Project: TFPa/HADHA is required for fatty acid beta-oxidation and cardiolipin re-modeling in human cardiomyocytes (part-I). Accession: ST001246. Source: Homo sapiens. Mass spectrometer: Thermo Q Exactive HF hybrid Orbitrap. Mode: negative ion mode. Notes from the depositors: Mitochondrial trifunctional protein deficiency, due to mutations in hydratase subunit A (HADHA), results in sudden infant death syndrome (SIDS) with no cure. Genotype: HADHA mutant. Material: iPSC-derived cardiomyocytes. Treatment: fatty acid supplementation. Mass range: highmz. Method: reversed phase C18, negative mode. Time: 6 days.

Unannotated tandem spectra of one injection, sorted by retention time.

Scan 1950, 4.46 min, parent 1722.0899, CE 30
* 73.9407,22
* 74.2083,22
* 128.0161,23
* 129.7700,27
* 241.0125,28
* 283.2631,40
* 304.2296,49
* 550.0831,29
* 710.9738,30
* 835.5292,90
* 885.5468,100
* 1580.5699,31

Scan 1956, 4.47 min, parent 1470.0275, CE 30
* 109.9115,11
* 157.8773,10
* 255.2326,100
* 281.2499,78
* 304.2313,50
* 304.2727,20
* 336.0731,11
* 714.0615,22
* 721.4995,44
* 747.5140,47
* 936.5107,14
* 1123.6498,12
* 1354.5796,12

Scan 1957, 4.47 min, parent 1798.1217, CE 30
* 123.0888,24
* 144.0625,21
* 160.1949,25
* 194.0879,26
* 241.0125,40
* 290.8340,25
* 304.2281,100
* 304.2695,48
* 595.7559,24
* 714.0255,34
* 837.1028,28
* 911.5537,29

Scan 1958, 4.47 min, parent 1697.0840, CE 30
* 78.9576,16
* 83.2759,13
* 84.4134,15
* 129.9799,15
* 236.4919,15
* 241.0117,21
* 283.0113,15
* 283.2638,64
* 304.2296,31
* 304.2707,29
* 427.7083,17
* 653.5535,16
* 710.9522,21
* 885.5453,100
* 989.1371,17
* 1093.2990,16

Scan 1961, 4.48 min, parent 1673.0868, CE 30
* 92.1220,33
* 123.2538,29
* 283.2664,37
* 304.2289,100
* 304.2692,66
* 713.1689,63
* 886.5622,34

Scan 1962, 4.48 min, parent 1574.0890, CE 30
* 111.8801,15
* 119.4102,15
* 127.5232,14
* 132.3544,17
* 140.6423,16
* 281.2487,100
* 304.2309,55
* 333.2812,27
* 710.9016,24
* 825.5663,27
* 843.9803,17

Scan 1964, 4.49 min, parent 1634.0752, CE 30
* 96.5842,35
* 109.3354,36
* 304.2255,76
* 304.2650,100
* 317.6132,39
* 713.5326,51
* 885.5464,81
* 886.5513,77

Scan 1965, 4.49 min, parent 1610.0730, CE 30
* 71.9946,18
* 87.3973,17
* 108.1008,18
* 172.5383,17
* 182.0154,16
* 186.6171,18
* 241.0117,18
* 258.7023,18
* 279.2342,24
* 304.2423,100
* 431.4681,18
* 462.6774,18
* 564.7349,20
* 712.9926,34
* 732.4915,23
* 861.5464,95

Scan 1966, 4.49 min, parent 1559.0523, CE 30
* 78.9579,41
* 114.1728,21
* 118.1371,23
* 149.2078,22
* 152.9946,36
* 186.1310,23
* 212.0189,27
* 267.2208,26
* 283.2644,100
* 304.2245,29
* 304.2588,71
* 336.9129,25
* 684.2642,26
* 710.9096,42
* 723.4987,26

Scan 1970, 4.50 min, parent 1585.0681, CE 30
* 75.6580,13
* 78.9577,23
* 85.7474,11
* 90.1939,16
* 96.4090,12
* 125.5010,13
* 152.9949,24
* 281.2487,14
* 283.2636,100
* 304.2236,28
* 304.2642,28
* 329.2499,13
* 419.2573,29
* 451.5024,12
* 749.5120,28
* 836.5391,27

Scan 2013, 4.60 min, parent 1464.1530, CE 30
* 78.9578,29
* 168.0422,33
* 304.2356,7
* 687.5455,100

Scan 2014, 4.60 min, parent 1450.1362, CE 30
* 78.9576,23
* 168.0424,26
* 265.8053,3
* 304.2425,16
* 687.4222,5
* 687.5464,100
* 894.3936,4
* 1299.0010,3

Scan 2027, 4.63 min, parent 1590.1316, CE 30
* 100.6023,7
* 135.6950,8
* 136.3666,7
* 241.0110,12
* 267.4431,7
* 278.5745,7
* 283.2656,9
* 297.9746,7
* 298.0137,7
* 304.2520,38
* 305.2484,32
* 712.5705,8
* 887.5657,100

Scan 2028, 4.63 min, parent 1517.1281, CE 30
* 74.5790,13
* 75.3491,12
* 75.9943,14
* 78.9576,58
* 83.6281,15
* 90.3534,15
* 168.0425,36
* 277.2186,18
* 304.2492,79
* 447.2547,17
* 449.7743,15
* 475.7600,16
* 653.3627,18
* 687.5405,94
* 688.5455,100
* 710.8707,27

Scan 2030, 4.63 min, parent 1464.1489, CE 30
* 78.9577,37
* 168.0423,35
* 304.2624,3
* 687.5449,100

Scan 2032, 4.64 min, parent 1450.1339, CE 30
* 78.9577,28
* 168.0423,30
* 304.2569,7
* 687.5458,100

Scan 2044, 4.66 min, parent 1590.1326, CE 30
* 76.5019,12
* 93.2282,14
* 141.5768,17
* 241.0113,27
* 242.1323,13
* 283.2657,27
* 292.2982,13
* 304.2537,67
* 305.2472,23
* 887.5677,100

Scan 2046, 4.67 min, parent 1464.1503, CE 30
* 78.9578,27
* 100.0042,5
* 168.0427,27
* 304.2595,22
* 687.5449,100
* 694.2026,5
* 838.3843,6
* 1377.3130,5

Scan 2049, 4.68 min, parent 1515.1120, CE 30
* 78.9576,24
* 95.0262,14
* 152.9944,31
* 205.3569,14
* 223.2979,14
* 260.1119,15
* 273.1293,15
* 283.2650,100
* 295.9874,18
* 304.2504,76
* 305.2475,19
* 348.1163,14
* 419.2583,20
* 567.4088,17
* 725.5172,36
* 812.5466,76
* 881.3793,22

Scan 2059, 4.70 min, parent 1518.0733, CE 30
* 71.7940,16
* 78.9580,23
* 131.7185,15
* 142.3402,15
* 152.9948,32
* 168.3969,14
* 173.6498,17
* 283.2654,100
* 304.2402,74
* 305.2485,24
* 364.6155,15
* 437.2656,28
* 495.0635,19
* 542.1156,17
* 666.0936,17
* 725.5084,30
* 812.5441,27
* 1373.1112,19

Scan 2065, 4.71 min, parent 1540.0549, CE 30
* 70.9700,17
* 76.4314,18
* 78.9579,29
* 92.1423,18
* 123.5542,17
* 152.9954,71
* 205.9662,17
* 209.0816,17
* 262.8753,19
* 283.2654,43
* 304.2652,38
* 334.4126,18
* 359.1816,16
* 363.1476,17
* 514.9689,19
* 710.9045,27
* 834.5235,100

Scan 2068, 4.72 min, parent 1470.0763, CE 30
* 134.1657,9
* 225.2140,9
* 225.2392,11
* 227.2019,95
* 255.2028,10
* 255.2328,100
* 304.2259,13
* 304.2596,24
* 309.1321,9
* 324.7071,11
* 409.1256,11
* 690.5076,98
* 712.1365,12
* 735.7792,11
* 777.0128,9
* 793.4902,11
* 1076.7206,9

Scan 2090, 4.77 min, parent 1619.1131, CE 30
* 79.6300,18
* 83.3507,15
* 84.8700,15
* 131.3564,16
* 152.2933,16
* 207.8856,18
* 262.2722,17
* 283.2640,36
* 304.2538,100
* 305.2469,29
* 570.3143,20
* 714.1497,27
* 887.5612,70
* 888.5651,96
* 967.6825,16

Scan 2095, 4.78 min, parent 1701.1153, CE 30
* 73.9728,8
* 155.0508,8
* 241.0112,12
* 283.2658,45
* 304.2487,57
* 305.2505,41
* 365.3279,10
* 445.2433,9
* 529.3277,10
* 713.9410,12
* 791.7234,10
* 880.5964,10
* 887.5735,100
* 1187.3179,11

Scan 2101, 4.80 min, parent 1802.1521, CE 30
* 75.9429,32
* 98.1828,38
* 172.6890,30
* 283.2643,58
* 304.2580,100
* 311.2623,32
* 335.6571,37
* 516.4799,39
* 887.5634,42
* 888.5652,38
* 913.5662,43
* 1708.5192,50
* 1734.8030,38
* 1743.5862,39

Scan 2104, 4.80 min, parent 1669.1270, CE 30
* 78.2033,4
* 78.9577,6
* 90.8635,4
* 90.8728,4
* 152.9939,5
* 241.0117,23
* 260.0166,5
* 283.2642,26
* 304.2389,23
* 305.2482,25
* 338.6521,5
* 419.2577,7
* 710.9561,6
* 887.5660,100
* 1117.3467,5
* 1261.0404,5
* 1344.7927,5

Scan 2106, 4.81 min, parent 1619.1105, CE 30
* 77.1368,7
* 79.6334,7
* 90.2857,7
* 125.7660,8
* 136.6875,8
* 151.7482,8
* 152.9945,8
* 241.0127,17
* 283.2640,38
* 298.3228,7
* 304.2635,26
* 305.2498,36
* 887.5647,100
* 1534.6259,9
* 1572.9689,9

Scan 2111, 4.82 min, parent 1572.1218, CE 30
* 70.3347,20
* 137.8777,20
* 150.5102,21
* 155.4038,19
* 159.7986,20
* 253.2171,39
* 255.2320,99
* 303.2335,100
* 304.2345,52
* 336.4770,20
* 370.7239,22
* 716.5214,36
* 766.5414,44
* 879.6024,22
* 954.0202,19
* 965.9966,20
* 1269.1310,23

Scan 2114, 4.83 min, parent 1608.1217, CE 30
* 91.3627,13
* 97.3046,12
* 107.9222,11
* 122.5914,12
* 132.4315,15
* 205.1334,14
* 222.1918,11
* 255.2341,51
* 303.2323,100
* 304.2411,74
* 317.1204,13
* 712.3727,18
* 766.5354,77
* 964.0675,13

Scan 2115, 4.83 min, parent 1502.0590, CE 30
* 131.1198,12
* 132.1565,13
* 155.9776,13
* 178.5858,12
* 183.2710,12
* 196.2327,12
* 272.0297,15
* 301.2164,100
* 304.2271,22
* 304.2630,22
* 623.3161,15
* 710.9268,20
* 720.4907,96

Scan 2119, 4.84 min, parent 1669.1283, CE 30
* 85.0320,11
* 96.9692,11
* 114.2235,12
* 128.7445,13
* 179.1458,12
* 190.2267,13
* 241.0111,22
* 283.2651,55
* 304.2650,24
* 305.2482,58
* 353.1003,12
* 390.1066,12
* 396.2598,15
* 410.4365,12
* 494.4568,11
* 581.3024,14
* 887.5615,68
* 888.5731,100
* 1288.7461,14

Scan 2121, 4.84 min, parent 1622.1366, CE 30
* 74.9064,4
* 78.9578,5
* 80.5904,6
* 83.9262,5
* 91.8850,5
* 134.7481,4
* 205.7659,5
* 255.2329,59
* 259.2423,7
* 283.2655,8
* 303.2333,100
* 304.2307,22
* 328.2544,5
* 339.4706,5
* 389.2494,6
* 766.5379,86
* 947.3395,5
* 1141.9399,5

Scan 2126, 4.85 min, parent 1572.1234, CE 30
* 79.6280,10
* 99.9383,10
* 119.1318,10
* 203.7073,10
* 253.2169,81
* 255.2343,100
* 303.2344,70
* 304.2636,38
* 359.3359,11
* 416.4889,12
* 712.6016,14
* 712.7286,11
* 716.5235,36
* 766.5367,23

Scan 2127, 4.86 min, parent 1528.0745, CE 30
* 83.9813,15
* 301.2167,100
* 304.2503,90
* 710.9473,25
* 746.5165,61
* 863.9359,19

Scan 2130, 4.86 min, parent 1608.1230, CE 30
* 71.4884,15
* 91.3013,16
* 93.2939,15
* 147.3022,15
* 171.3469,16
* 255.2326,61
* 303.2332,99
* 304.2473,100
* 307.2386,17
* 327.7509,16
* 492.4779,17
* 713.8364,20
* 766.5410,29
* 1048.9739,17
* 1082.3271,18

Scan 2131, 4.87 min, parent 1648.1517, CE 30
* 76.3835,18
* 87.9145,20
* 108.4260,21
* 110.8937,22
* 145.0781,20
* 151.8967,19
* 255.2317,28
* 303.2326,40
* 304.2402,100
* 329.2463,22
* 395.7375,22
* 711.2891,23
* 766.5386,29
* 792.5482,40

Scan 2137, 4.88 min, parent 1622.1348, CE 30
* 95.2049,16
* 97.9499,17
* 255.2301,19
* 303.2328,33
* 304.2551,100
* 713.2586,18
* 729.4443,21
* 752.5185,21
* 766.5410,33
* 932.9788,19

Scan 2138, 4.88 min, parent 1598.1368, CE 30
* 95.8066,20
* 140.5628,19
* 159.6472,20
* 255.2334,71
* 281.5242,18
* 303.2324,30
* 304.2402,100
* 1487.9910,24

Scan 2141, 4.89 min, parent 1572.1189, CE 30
* 83.7980,24
* 107.5453,25
* 121.2960,24
* 124.2048,26
* 253.2155,31
* 255.2318,32
* 275.8566,31
* 303.2352,26
* 304.2630,100
* 499.0674,29
* 1172.7272,34
* 1415.6177,41

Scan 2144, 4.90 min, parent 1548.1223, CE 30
* 99.8497,13
* 104.1819,12
* 253.2169,100
* 255.2321,52
* 279.2314,48
* 304.2495,84
* 380.5229,14
* 712.8086,18
* 716.5243,25
* 742.5645,17
* 751.6040,13
* 818.1287,14
* 1381.7336,16

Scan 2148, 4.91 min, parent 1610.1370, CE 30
* 70.7311,22
* 156.7198,31
* 213.0267,27
* 235.6241,32
* 279.2336,38
* 304.2302,100
* 357.8415,28
* 546.4950,25
* 559.6360,32
* 602.8585,27
* 712.8901,36
* 713.0166,28

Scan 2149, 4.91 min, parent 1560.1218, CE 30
* 75.0069,8
* 95.4239,9
* 119.5966,8
* 164.9288,9
* 199.0090,9
* 200.5692,10
* 205.7336,8
* 234.7291,9
* 255.2325,33
* 279.2331,100
* 304.2521,35
* 329.2747,10
* 454.6107,9
* 710.9869,13
* 742.5372,54

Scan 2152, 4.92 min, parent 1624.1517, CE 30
* 103.4381,14
* 121.0237,12
* 255.2325,26
* 279.2332,100
* 281.2485,61
* 303.2331,75
* 304.2531,64
* 470.9079,15
* 590.8474,14
* 711.0119,17
* 742.5397,79
* 792.5602,84

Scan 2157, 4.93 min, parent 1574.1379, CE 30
* 168.0421,3
* 253.2175,8
* 255.2330,43
* 279.2330,100
* 304.2408,11
* 712.8005,4
* 742.5411,63

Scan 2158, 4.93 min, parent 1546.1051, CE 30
* 71.5275,5
* 78.9576,27
* 83.5550,5
* 84.0092,6
* 105.3260,5
* 146.5427,5
* 152.9948,42
* 281.2487,41
* 283.2639,100
* 304.2470,26
* 339.5980,6
* 419.2567,30
* 437.2699,7
* 701.5156,39
* 788.5461,40
* 1316.1230,8

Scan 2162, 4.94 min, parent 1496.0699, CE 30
* 85.0540,10
* 96.9378,12
* 133.8771,11
* 255.2323,46
* 303.2313,100
* 304.2286,50
* 304.2707,26
* 308.1777,12
* 388.2385,12
* 714.3058,17
* 738.5079,62
* 926.2081,15
* 1128.9010,16
* 1478.0403,16

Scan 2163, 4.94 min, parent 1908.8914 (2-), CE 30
* 78.9580,14
* 97.3663,11
* 174.4797,12
* 220.6010,12
* 254.8019,12
* 255.2323,25
* 279.2329,100
* 281.2492,44
* 283.2637,51
* 304.2481,58
* 419.2577,19
* 480.4758,12
* 701.5147,17
* 710.8915,16
* 742.5419,27

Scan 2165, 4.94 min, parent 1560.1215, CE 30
* 72.7953,7
* 89.6337,6
* 98.3694,7
* 106.0874,7
* 113.9516,6
* 255.2329,41
* 279.2331,100
* 304.2239,14
* 304.2645,23
* 742.5428,56
* 1031.6389,7
* 1199.8235,8

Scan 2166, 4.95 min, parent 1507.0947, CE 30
* 70.4553,4
* 126.5045,4
* 144.9664,4
* 152.9948,4
* 183.5556,4
* 269.2490,100
* 298.8772,4
* 304.2241,5
* 304.2578,15
* 364.8462,4
* 458.4111,5
* 710.8813,4
* 711.0093,6
* 717.2861,4
* 749.5340,54
* 811.2663,5

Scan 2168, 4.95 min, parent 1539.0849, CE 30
* 72.7582,8
* 78.9579,14
* 100.2510,9
* 152.9950,38
* 269.2510,19
* 281.2480,37
* 283.2640,100
* 304.2273,15
* 304.2637,19
* 419.2559,19
* 701.5137,41
* 710.8591,10
* 788.5407,37

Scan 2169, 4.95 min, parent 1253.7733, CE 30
* 101.0232,29
* 113.0227,41
* 304.2264,41
* 304.2619,100
* 550.6367,29
* 723.3182,31
* 845.9782,32
* 882.1543,33
* 946.8856,31
* 1253.7819,52
